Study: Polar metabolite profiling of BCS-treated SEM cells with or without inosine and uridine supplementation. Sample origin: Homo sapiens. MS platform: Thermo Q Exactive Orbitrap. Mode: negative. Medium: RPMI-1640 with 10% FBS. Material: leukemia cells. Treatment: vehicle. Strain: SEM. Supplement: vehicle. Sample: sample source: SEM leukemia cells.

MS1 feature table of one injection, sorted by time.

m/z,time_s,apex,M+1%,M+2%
152.982,699,4.6e4,-,-
405.067,699,4.5e4,-,-
277.056,700,3.6e5,-,-
130.089,700,4.0e4,-,-
113.037,700,3.3e4,-,-
201.041,701,3.5e5,-,-
297.883,701,1.8e5,-,-
422.065,701,1.4e5,-,-
175.036,701,7.4e4,-,-
456.992,701,6.7e4,-,-
227.021,701,6.6e4,-,-
382.965,701,5.8e4,-,-
239.020,701,5.8e4,-,-
395.083,701,5.4e4,-,-
469.083,702,1.1e5,-,-
145.052,702,7.4e4,-,-
181.015,702,5.5e4,-,-
249.061,702,5.0e4,-,-
151.041,702,4.7e4,-,-
393.067,702,3.9e4,-,-
99.009,703,6.4e5,-,-
263.040,703,2.3e5,-,-
337.058,703,1.4e5,-,-
175.019,703,1.3e5,-,-
297.082,703,1.3e5,-,-
154.063,703,7.5e4,-,-
367.974,703,5.9e4,-,-
360.029,703,5.3e4,-,-
344.977,704,1.3e6,10,5
421.062,704,6.8e5,-,-
291.036,704,2.0e5,-,-
319.047,704,1.8e5,-,-
447.023,704,8.6e4,-,-
148.995,704,8.5e4,-,-
264.474,704,6.5e4,-,-
465.033,704,6.4e4,-,-
362.053,704,5.6e4,-,-
359.062,704,5.1e4,-,-
422.996,704,4.2e4,-,-
294.974,704,4.0e4,-,-
124.003,704,3.8e4,-,-
337.041,706,1.5e6,14,-
247.010,706,1.3e6,11,-
87.009,706,6.9e5,-,-
112.989,706,4.5e5,-,-
189.022,706,1.6e5,-,-
246.002,706,1.3e5,-,-
185.010,706,1.2e5,-,-
563.000,706,9.7e4,-,-
182.994,706,9.2e4,-,-
163.074,706,8.7e4,-,-
197.960,706,5.8e4,-,-
197.009,706,4.3e4,-,-
98.743,706,3.5e4,-,-
305.051,707,1.9e5,-,-
273.025,707,9.5e4,-,-
375.057,707,6.5e4,-,-
96.985,707,4.7e4,-,-
485.021,708,2.9e5,19,-
338.989,708,2.8e5,-,-
559.097,708,2.0e5,-,-
274.057,708,1.1e5,-,-
109.042,708,8.0e4,-,-
288.917,708,6.7e4,-,-
231.051,708,6.2e4,-,-
141.021,709,1.3e5,-,-
251.470,710,6.3e5,-,-
503.945,710,3.3e5,-,-
359.025,710,3.1e5,-,-
78.959,710,1.1e5,-,-
137.037,710,9.0e4,-,-
304.078,712,2.9e5,-,-
73.029,712,2.2e5,-,-
284.267,712,1.1e5,-,-
372.025,712,1.1e5,-,-
326.188,712,1.0e5,-,-
128.037,713,1.1e6,-,-
198.060,713,9.1e5,-,-
345.027,713,1.9e5,-,-
276.982,713,1.6e5,-,-
492.931,714,1.4e6,-,-
481.977,714,1.0e6,-,-
229.987,714,1.0e6,-,-
197.912,714,8.8e5,-,-
350.975,714,7.4e5,-,-
357.027,714,3.2e5,-,-
123.995,714,2.1e5,-,-
247.046,714,1.5e5,-,-
238.979,714,1.3e5,-,-
410.959,714,1.2e5,-,-
152.986,714,1.2e5,-,-
435.078,714,8.1e4,-,-
85.029,715,1.2e6,-,-
125.003,715,8.3e5,-,-
197.969,715,8.2e5,-,-
87.009,715,7.0e5,-,-
139.995,715,4.8e5,-,-
461.902,715,2.1e5,-,-
153.986,715,1.9e5,-,-
219.051,715,1.4e5,-,-
143.109,715,1.3e5,-,-
164.018,715,1.1e5,-,-
393.983,715,9.3e4,-,-
219.969,716,6.6e5,-,-
373.022,716,2.2e5,-,-
354.960,716,1.5e5,-,-
154.967,716,1.3e5,-,-
81.046,716,1.2e5,-,-
458.902,717,1.7e6,20,46
339.057,717,9.6e5,13,-
80.965,717,7.7e5,-,-
99.009,717,7.6e5,-,-
107.992,717,4.8e5,-,-
568.982,717,4.1e5,-,-
267.072,717,3.8e5,-,-
420.046,717,2.6e5,-,-
96.004,717,2.2e5,-,-
126.987,717,1.7e5,-,-
482.978,717,1.3e5,-,-
201.982,717,1.0e5,-,-
136.995,719,1.3e6,-,-
319.031,719,1.1e6,20,-
168.985,719,8.0e5,-,-
125.996,719,7.6e5,-,-
135.987,719,7.2e5,-,-
461.057,719,6.3e5,35,-
349.041,719,4.6e5,-,-
83.014,719,4.1e5,-,-
98.490,719,4.0e5,-,-
214.986,719,2.8e5,-,-
125.008,719,2.6e5,-,-
295.885,719,2.4e5,-,-
317.936,719,2.1e5,-,-
215.978,719,1.9e5,-,-
197.693,719,1.2e5,-,-
198.284,719,1.2e5,-,-
431.046,719,9.4e4,-,-
185.009,719,9.1e4,-,-
86.025,719,8.1e4,-,-
167.990,720,4.2e5,-,-
418.962,720,3.5e5,-,-
257.030,720,1.8e5,-,-
288.036,720,1.7e5,-,-
141.021,720,1.4e5,-,-
259.961,720,1.4e5,-,-
154.982,720,1.2e5,-,-
197.914,721,1.2e6,-,-
197.962,721,3.0e5,-,-
153.948,721,2.4e5,-,-
372.971,721,1.2e5,-,-
197.973,722,7.5e5,-,-
421.043,722,5.0e5,-,-
502.877,722,2.5e5,-,-
307.030,722,2.0e5,-,-
259.045,723,5.5e5,-,-
153.991,723,4.6e5,-,-
251.041,723,1.7e5,-,-
477.068,723,1.5e5,-,-
201.041,723,1.3e5,-,-
193.025,723,1.0e5,-,-
433.062,723,7.6e4,-,-
396.971,725,4.6e5,-,-
383.046,725,2.9e5,-,-
393.048,725,1.7e5,-,-
175.016,725,1.6e5,-,-
217.036,725,1.4e5,-,-
161.037,725,1.1e5,-,-
81.046,725,8.8e4,-,-
82.030,725,8.6e4,-,-
449.057,726,1.7e5,-,-
198.059,727,4.7e5,-,-
197.958,727,2.0e5,-,-
479.067,727,1.9e5,-,-
288.917,727,7.5e4,-,-
261.025,728,4.4e5,-,-
384.050,728,5.8e4,-,-
97.029,728,5.4e4,-,-
286.919,729,2.0e5,-,-
263.475,729,1.2e5,-,-
181.015,729,5.6e4,-,-
405.067,729,5.5e4,-,-
189.041,730,8.6e4,-,-
495.080,730,7.8e4,-,-
419.047,730,5.9e4,-,-
194.928,730,5.9e4,-,-
452.076,730,5.5e4,-,-
541.085,730,4.8e4,-,-
124.018,730,4.4e4,-,-
96.960,732,1.4e6,-,-
364.991,732,1.0e6,-,-
426.937,732,7.3e5,11,-
512.954,732,6.9e5,12,-
390.036,732,6.6e5,-,-
407.027,732,6.2e5,-,-
177.030,732,5.3e5,-,-
245.971,732,5.0e5,-,-
151.982,732,4.8e5,-,-
375.037,732,4.6e5,-,-
416.946,732,4.6e5,-,-
393.049,732,3.8e5,-,-
379.032,732,3.7e5,-,-
425.037,732,3.5e5,-,-
175.018,732,2.9e5,-,-
175.034,732,2.9e5,-,-
278.999,732,2.7e5,-,-
185.970,732,2.6e5,-,-
228.013,732,2.4e5,-,-
199.009,732,2.2e5,-,-
175.032,732,2.1e5,-,-
146.047,732,1.9e5,-,-
154.965,732,1.6e5,-,-
181.993,732,1.4e5,-,-
272.992,732,1.3e5,-,-
467.048,732,9.8e4,-,-
351.057,732,9.5e4,-,-
193.009,732,7.3e4,-,-
449.038,732,6.6e4,-,-
393.981,732,6.3e4,-,-
210.034,732,4.8e4,-,-
426.057,733,3.9e5,-,-
539.068,733,1.6e5,-,-
171.031,733,5.4e4,-,-
87.020,733,4.0e4,-,-
427.053,734,1.6e6,12,-
341.072,734,2.4e5,-,-
118.988,734,1.1e5,-,-
188.983,734,8.1e4,-,-
197.003,734,6.3e4,-,-
516.965,734,5.8e4,-,-
116.000,734,5.1e4,-,-
121.042,734,4.9e4,-,-
216.015,735,8.6e5,10,-
158.994,735,1.2e5,-,-
116.979,735,6.6e4,-,-
166.045,735,5.1e4,-,-
279.036,735,4.3e4,-,-
136.005,735,4.1e4,-,-
257.924,735,2.6e4,-,-
312.172,736,6.0e4,-,-
363.996,736,4.0e4,-,-
290.967,736,3.2e4,-,-
172.026,738,2.6e5,-,-
323.062,738,9.6e4,-,-
238.979,738,7.2e4,-,-
322.980,738,5.4e4,-,-
506.990,738,4.4e4,-,-
580.031,738,4.3e4,-,-
505.931,738,3.9e4,-,-
115.008,738,3.4e4,-,-
87.009,739,6.4e5,-,-
293.015,739,1.3e5,-,-
130.016,739,3.2e4,-,-
175.018,740,8.6e4,-,-
367.973,740,4.8e4,-,-
146.026,740,3.4e4,-,-
579.027,741,2.0e5,-,-
381.031,741,8.8e4,-,-
533.077,741,5.5e4,-,-
288.987,741,2.5e4,-,-
87.009,742,5.3e5,-,-
116.989,742,5.9e4,-,-
417.067,742,3.3e4,-,-
353.036,744,9.6e4,-,-
146.995,744,7.1e4,-,-
221.155,744,3.8e4,-,-
333.019,744,3.4e4,-,-
124.005,744,3.1e4,-,-
413.014,744,2.9e4,-,-
402.994,745,4.2e4,-,-
379.006,745,4.0e4,-,-
402.011,745,3.2e4,-,-
238.892,745,2.6e4,-,-
451.072,746,2.3e5,-,-
515.088,746,1.5e5,-,-
277.020,746,4.7e4,-,-
375.057,746,4.4e4,-,-
131.084,746,3.8e4,-,-
100.012,746,3.2e4,-,-
157.052,746,3.1e4,-,-
538.086,746,2.9e4,-,-
315.036,746,2.5e4,-,-
80.965,747,6.7e5,-,-
361.041,747,5.0e5,-,-
117.021,747,3.2e5,-,-
387.057,747,9.2e4,-,-
394.938,747,7.5e4,-,-
341.015,747,4.9e4,-,-
312.036,748,1.2e6,16,3
321.046,748,2.4e5,12,-
175.018,748,8.6e4,-,-
220.937,748,3.3e4,-,-
198.005,750,1.5e6,-,-
349.041,750,1.3e6,14,-
128.037,750,7.5e5,-,-
138.972,750,3.7e4,-,-
289.056,750,3.2e4,-,-
241.218,750,2.8e4,-,-
371.975,750,2.8e4,-,-
345.058,751,2.1e5,15,-
175.033,751,8.8e4,-,-
428.932,751,7.1e4,-,-
336.327,751,4.8e4,-,-
96.985,751,3.8e4,-,-
201.005,751,3.6e4,-,-
516.092,751,3.4e4,-,-
356.026,752,7.7e4,-,-
305.051,752,7.1e4,-,-
293.997,752,3.9e4,-,-
559.097,752,3.6e4,-,-
221.082,752,3.3e4,-,-
395.046,752,3.0e4,-,-
298.914,752,2.9e4,-,-
521.983,753,5.5e5,20,-
543.951,753,3.7e5,27,18
309.046,753,6.8e4,-,-
271.973,753,4.3e4,-,-
565.935,753,4.2e4,-,-
113.037,753,3.8e4,-,-
393.067,753,3.5e4,-,-
235.171,753,3.3e4,-,-
168.083,753,3.3e4,-,-
439.073,753,2.9e4,-,-
379.051,753,2.4e4,-,-
187.997,754,6.7e4,-,-
151.041,754,3.6e4,-,-
80.965,756,6.4e5,-,-
159.031,756,2.5e5,-,-
258.025,756,4.6e4,-,-
144.031,756,3.3e4,-,-
266.981,756,3.1e4,-,-
127.041,756,2.7e4,-,-
289.020,757,4.3e5,13,-
503.981,757,3.8e5,-,-
231.015,757,2.9e5,9,-
169.015,757,2.5e5,-,-
187.026,757,1.4e5,-,-
189.014,757,6.2e4,-,-
199.025,757,5.6e4,-,-
189.013,757,4.2e4,-,-
424.054,757,3.9e4,-,-
154.016,758,7.0e5,-,-
245.030,758,4.2e5,11,-
271.473,758,1.4e5,-,-
243.015,758,6.2e4,-,-
240.052,758,4.2e4,-,-
398.967,758,3.5e4,-,-
295.067,758,3.2e4,-,-
208.977,759,1.2e5,-,-
394.986,759,8.4e4,-,-
397.043,759,5.3e4,-,-
197.010,759,4.0e4,-,-
113.001,759,2.7e4,-,-
394.756,759,2.7e4,-,-
143.000,760,9.3e5,-,-
145.015,760,7.1e5,-,-
219.015,760,1.9e5,-,-
204.999,760,1.0e5,-,-
205.036,760,3.7e4,-,-
361.022,760,3.7e4,-,-
557.081,760,3.7e4,-,-
250.948,760,2.8e4,-,-
379.032,762,3.2e5,-,-
303.036,762,3.2e5,13,-
504.984,762,9.9e4,-,-
378.037,762,8.9e4,-,-
128.000,762,5.9e4,-,-
119.036,762,4.2e4,-,-
182.994,762,3.4e4,-,-
198.017,762,3.3e4,-,-
182.059,762,3.0e4,-,-
158.995,762,2.7e4,-,-
285.025,763,1.7e5,-,-
231.051,763,1.2e5,-,-
346.041,763,5.2e4,-,-
78.959,763,5.1e4,-,-
202.984,763,5.0e4,-,-
265.056,763,4.7e4,-,-
181.993,763,4.4e4,-,-
171.031,763,3.9e4,-,-
286.971,763,3.8e4,-,-
330.969,763,3.4e4,-,-
143.000,764,1.1e6,6,-
229.959,764,7.2e5,8,-
80.965,764,6.5e5,-,-
87.009,764,5.1e5,-,-
112.989,764,3.5e5,-,-
301.020,764,1.0e5,-,-
407.027,764,9.1e4,-,-
369.008,764,9.0e4,-,-
175.018,764,7.7e4,-,-
210.987,764,6.6e4,-,-
466.974,764,6.6e4,-,-
229.036,764,6.1e4,-,-
246.953,764,5.4e4,-,-
235.010,764,4.7e4,-,-
490.874,764,4.5e4,-,-
449.038,764,4.1e4,-,-
154.966,764,3.1e4,-,-
215.998,764,2.9e4,-,-
99.009,765,5.7e5,-,-
